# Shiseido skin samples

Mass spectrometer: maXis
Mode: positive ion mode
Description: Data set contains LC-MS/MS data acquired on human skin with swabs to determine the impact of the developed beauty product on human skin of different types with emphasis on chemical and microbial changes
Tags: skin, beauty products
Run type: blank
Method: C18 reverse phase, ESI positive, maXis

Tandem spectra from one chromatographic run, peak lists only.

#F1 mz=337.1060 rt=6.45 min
	86.094,10
	116.006,5
	168.055,10
	181.026,6
	203.049,8
	217.081,6
	235.079,9
	245.879,5
	263.167,6
	266.132,10
	270.880,7
	290.904,8
	298.131,2
	300.215,1
	316.374,2
	318.174,6
	326.944,6
	327.058,6
	327.926,5
	335.217,6
	335.258,7
	337.106,100

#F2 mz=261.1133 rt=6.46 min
	129.136,18
	198.069,90
	200.872,18
	221.931,81
	250.921,100
	256.925,100

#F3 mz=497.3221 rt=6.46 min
	85.099,14
	95.012,13
	133.086,16
	193.076,10
	248.944,9
	256.205,14
	261.111,9
	304.125,9
	319.932,8
	335.174,16
	344.181,10
	344.824,16
	355.081,14
	360.224,9
	371.843,13
	372.342,16
	404.178,9
	406.824,10
	415.321,19
	416.999,11
	429.873,19
	447.841,11
	454.324,9
	464.806,24
	469.160,11
	477.167,15
	480.808,10
	487.747,9
	494.810,24
	495.281,13
	495.314,25
	497.322,100

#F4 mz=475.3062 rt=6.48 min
	121.065,21
	149.135,22
	188.149,13
	189.046,15
	200.073,16
	201.025,24
	203.180,16
	209.156,16
	247.880,21
	263.115,16
	277.099,32
	293.900,15
	295.135,19
	309.187,12
	313.888,17
	328.107,14
	333.217,18
	335.170,26
	336.104,12
	343.800,18
	344.859,14
	349.893,22
	351.830,20
	366.161,13
	371.256,17
	397.717,20
	411.907,13
	414.039,19
	420.294,17
	433.831,17
	435.089,19
	450.867,13
	455.504,13
	464.822,24
	473.344,58
	475.309,100

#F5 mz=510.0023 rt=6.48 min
	85.029,18
	95.012,16
	133.082,11
	177.989,13
	197.111,11
	211.947,11
	213.014,14
	223.897,11
	234.080,13
	267.125,15
	277.101,14
	309.176,16
	315.188,12
	319.221,16
	353.199,18
	377.973,13
	383.844,11
	387.849,18
	414.850,12
	423.178,11
	451.484,12
	456.356,11
	467.805,13
	470.339,11
	474.316,16
	474.814,11
	487.266,15
	490.796,28
	498.495,34
	500.756,11
	507.281,12
	507.328,52
	507.392,15
	507.499,100
	507.815,11
	507.998,15

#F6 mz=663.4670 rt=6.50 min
	99.077,1
	184.075,14
	234.072,2
	249.119,2
	265.116,2
	281.923,2
	289.965,2
	292.156,2
	303.841,1
	332.845,2
	340.113,1
	349.248,1
	374.957,2
	378.309,1
	384.257,2
	390.846,2
	393.180,1
	394.161,1
	420.824,2
	434.991,2
	450.818,1
	459.316,2
	477.254,1
	499.379,2
	503.330,1
	507.327,1
	533.094,1
	537.314,1
	546.757,1
	629.314,1
	631.826,1
	645.767,1
	660.572,2
	661.405,1
	661.447,3
	663.465,100

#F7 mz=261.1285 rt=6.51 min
	185.907,15
	187.867,2
	246.936,8
	261.128,100

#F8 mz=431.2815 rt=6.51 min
	97.036,6
	117.095,24
	121.102,55
	161.094,13
	189.227,37
	205.089,22
	207.056,28
	213.087,31
	262.841,39
	287.114,25
	291.326,16
	302.875,31
	325.317,22
	333.887,27
	340.156,22
	343.887,40
	344.296,30
	351.863,15
	366.155,28
	372.073,37
	377.005,25
	386.891,9
	397.224,8
	411.362,22
	413.120,20
	415.180,18
	428.254,45
	429.278,76
	429.326,33
	429.382,15
	431.282,100

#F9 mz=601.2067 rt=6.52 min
	109.100,4
	145.103,3
	151.074,3
	153.090,4
	177.115,2
	233.079,19
	234.135,3
	238.121,3
	263.068,3
	266.873,4
	283.186,5
	285.855,4
	297.239,2
	318.196,3
	322.882,3
	325.311,4
	329.862,4
	330.178,4
	343.217,3
	352.866,3
	357.865,4
	381.096,15
	405.433,3
	435.835,3
	464.902,3
	469.282,3
	479.183,6
	480.172,4
	508.813,3
	511.419,3
	543.445,3
	547.330,3
	557.123,3
	567.808,3
	599.348,3
	601.201,100

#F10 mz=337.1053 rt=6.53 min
	133.097,18
	162.003,13
	167.103,5
	190.979,12
	248.842,3
	252.166,2
	262.139,11
	282.911,14
	292.891,9
	297.902,15
	301.860,16
	303.900,9
	307.744,2
	308.902,12
	310.159,9
	310.915,5
	329.883,26
	330.907,9
	334.285,6
	335.222,10
	337.104,100

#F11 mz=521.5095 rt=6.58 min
	95.009,14
	109.101,11
	191.086,17
	202.154,11
	205.085,11
	223.133,11
	229.923,13
	235.937,15
	237.072,15
	241.195,11
	243.055,12
	250.948,12
	332.989,16
	339.930,12
	349.901,15
	353.212,12
	389.951,14
	402.138,19
	435.813,14
	441.989,15
	451.437,16
	453.331,12
	456.812,11
	474.830,13
	480.447,16
	491.234,13
	496.509,16
	496.807,12
	498.495,47
	503.351,11
	507.148,11
	507.501,100
	510.832,18
	513.188,13
	519.355,22
	519.496,12

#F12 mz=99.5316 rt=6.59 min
	79.018,16
	88.024,56
	97.028,100

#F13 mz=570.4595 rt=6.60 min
	113.134,15
	125.095,16
	177.109,29
	185.133,16
	189.046,14
	233.072,9
	271.269,14
	292.903,27
	292.945,11
	310.912,17
	315.159,9
	315.292,15
	322.869,14
	322.979,11
	338.100,12
	371.231,23
	381.971,11
	382.309,11
	390.843,17
	398.869,23
	413.259,9
	439.320,10
	456.822,14
	504.258,20
	507.810,9
	514.523,16
	524.284,9
	528.110,21
	540.801,11
	549.335,14
	551.120,22
	551.284,11
	553.424,61
	554.426,8
	567.332,10
	570.457,100

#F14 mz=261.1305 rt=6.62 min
	116.931,14
	144.165,3
	227.068,18
	232.935,17
	233.186,10
	233.892,15
	248.939,16
	261.131,100

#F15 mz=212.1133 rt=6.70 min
	84.959,24
	110.978,30
	129.001,5
	149.048,16
	161.052,21
	165.003,20
	165.041,31
	167.045,31
	172.977,36
	190.951,22
	190.989,65
	195.087,20
	201.042,19
	203.060,30
	208.997,100

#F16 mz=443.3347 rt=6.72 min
	107.084,1
	141.073,1
	159.028,1
	175.111,1
	177.025,2
	179.069,6
	181.053,1
	208.960,2
	214.030,1
	252.092,1
	259.036,8
	261.125,1
	269.191,1
	273.843,2
	277.076,1
	280.928,1
	287.104,4
	308.945,2
	309.858,2
	315.098,10
	316.097,1
	333.109,7
	335.323,2
	343.166,5
	367.376,2
	371.161,6
	372.168,1
	386.168,1
	389.170,23
	390.172,2
	413.826,1
	414.501,1
	414.691,2
	416.928,2
	441.267,1
	443.333,100

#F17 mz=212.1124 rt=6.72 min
	82.080,11
	110.972,42
	146.993,37
	148.000,54
	159.033,35
	181.005,46
	182.937,51
	190.985,100
	191.949,84
	200.974,11
	205.092,40
	207.965,61

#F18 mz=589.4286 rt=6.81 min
	93.073,7
	95.083,4
	101.061,9
	221.113,5
	239.056,6
	263.894,8
	287.283,4
	294.825,6
	305.259,5
	318.175,6
	332.846,6
	339.900,7
	349.170,6
	369.788,7
	377.168,7
	382.812,6
	391.668,10
	410.326,7
	429.233,6
	431.058,6
	435.118,9
	443.529,4
	499.392,7
	521.705,5
	523.777,5
	538.996,7
	557.236,8
	559.776,7
	560.299,12
	569.834,6
	570.200,8
	572.390,4
	575.853,9
	586.325,6
	587.392,7
	589.432,100

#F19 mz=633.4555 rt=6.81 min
	178.117,7
	221.061,8
	253.162,3
	276.893,5
	277.216,7
	335.181,6
	337.111,8
	338.103,5
	344.366,5
	349.196,8
	361.215,5
	365.864,7
	400.897,4
	407.214,4
	424.885,10
	425.346,6
	445.342,3
	447.225,4
	447.824,3
	467.881,7
	494.398,5
	514.472,9
	516.797,7
	550.177,6
	554.183,4
	569.027,8
	573.764,7
	586.271,4
	588.778,4
	608.808,4
	623.033,4
	626.336,7
	630.282,3
	630.439,9
	631.398,7
	633.453,100

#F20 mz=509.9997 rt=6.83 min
	173.141,42
	195.143,25
	248.930,28
	251.127,22
	261.111,57
	286.107,32
	333.277,24
	335.194,28
	344.936,34
	351.761,31
	358.358,26
	381.262,26
	383.269,22
	403.283,25
	412.943,30
	425.280,21
	435.782,41
	436.807,28
	451.345,25
	451.502,37
	452.894,23
	456.118,24
	460.957,27
	461.827,23
	475.772,25
	480.247,43
	480.485,42
	490.805,32
	491.811,24
	498.504,90
	506.810,21
	507.295,23
	507.509,100
	508.002,28
	508.342,30
	510.003,31

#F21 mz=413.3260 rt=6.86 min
	137.131,7
	159.115,5
	161.134,5
	173.136,9
	207.062,6
	213.977,9
	255.213,10
	257.072,5
	263.080,6
	271.116,7
	274.853,4
	300.850,4
	314.844,6
	321.211,11
	329.208,6
	333.322,7
	340.681,3
	342.379,5
	350.871,6
	351.866,3
	367.204,5
	371.256,7
	372.846,8
	373.194,4
	383.063,3
	384.858,4
	387.327,5
	387.739,6
	388.892,6
	388.953,11
	390.662,3
	393.173,5
	395.381,10
	396.370,6
	401.137,4
	413.324,100

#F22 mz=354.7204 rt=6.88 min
	91.052,76
	98.974,70
	109.102,50
	146.106,45
	158.999,85
	160.990,54
	161.126,42
	176.019,51
	177.045,29
	201.161,54
	219.025,54
	223.023,50
	245.231,57
	247.089,43
	248.938,31
	263.256,87
	272.884,55
	273.224,38
	283.056,49
	290.894,43
	291.895,64
	292.169,71
	299.683,69
	308.907,70
	320.911,41
	325.206,54
	334.217,36
	335.210,64
	335.854,45
	337.202,33
	342.205,44
	343.222,100
	343.719,57
	343.897,33
	352.718,64
	354.717,32

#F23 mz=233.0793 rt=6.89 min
	173.929,17
	184.939,21
	202.901,4
	233.078,100

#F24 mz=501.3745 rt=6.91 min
	119.085,4
	177.009,5
	205.126,4
	212.144,4
	215.075,5
	249.071,4
	255.122,5
	266.959,4
	273.112,5
	273.334,7
	284.859,5
	297.700,6
	305.091,6
	327.653,5
	332.854,6
	338.314,5
	340.919,5
	341.854,5
	342.376,6
	354.109,3
	389.856,4
	393.862,5
	396.485,5
	398.845,4
	406.342,4
	420.813,4
	421.170,3
	443.273,3
	446.842,5
	474.867,5
	490.293,4
	493.172,4
	498.276,7
	498.478,5
	499.391,15
	501.379,100

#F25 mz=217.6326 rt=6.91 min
	100.990,16
	109.100,19
	149.018,49
	156.963,44
	167.020,41
	185.035,100
	186.930,42
	192.113,74
	197.118,16
	206.124,54
	216.062,42

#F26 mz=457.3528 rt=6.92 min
	175.069,3
	202.954,7
	203.949,7
	222.086,4
	233.066,3
	233.155,7
	245.065,7
	251.155,4
	269.881,7
	273.097,4
	291.914,7
	302.155,6
	335.811,6
	338.213,5
	338.900,10
	354.020,6
	358.665,8
	361.287,4
	369.118,1
	370.883,4
	372.198,2
	391.356,4
	399.264,4
	405.838,5
	414.324,5
	427.340,6
	428.142,6
	428.514,7
	428.840,6
	430.066,6
	435.475,10
	436.842,5
	444.812,9
	449.869,4
	455.252,6
	457.351,100

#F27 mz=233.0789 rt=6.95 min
	151.095,9
	212.921,14
	233.077,100

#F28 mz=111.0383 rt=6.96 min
	79.019,52
	88.026,98
	92.122,9
	100.034,100
	111.038,53

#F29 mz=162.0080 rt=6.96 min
	84.960,48
	127.973,18
	134.014,25
	137.049,22
	140.992,18
	143.998,37
	162.009,100

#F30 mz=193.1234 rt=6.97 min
	83.087,22
	97.990,55
	157.941,23
	169.046,22
	173.110,40
	174.971,100
	175.969,37
	181.803,4
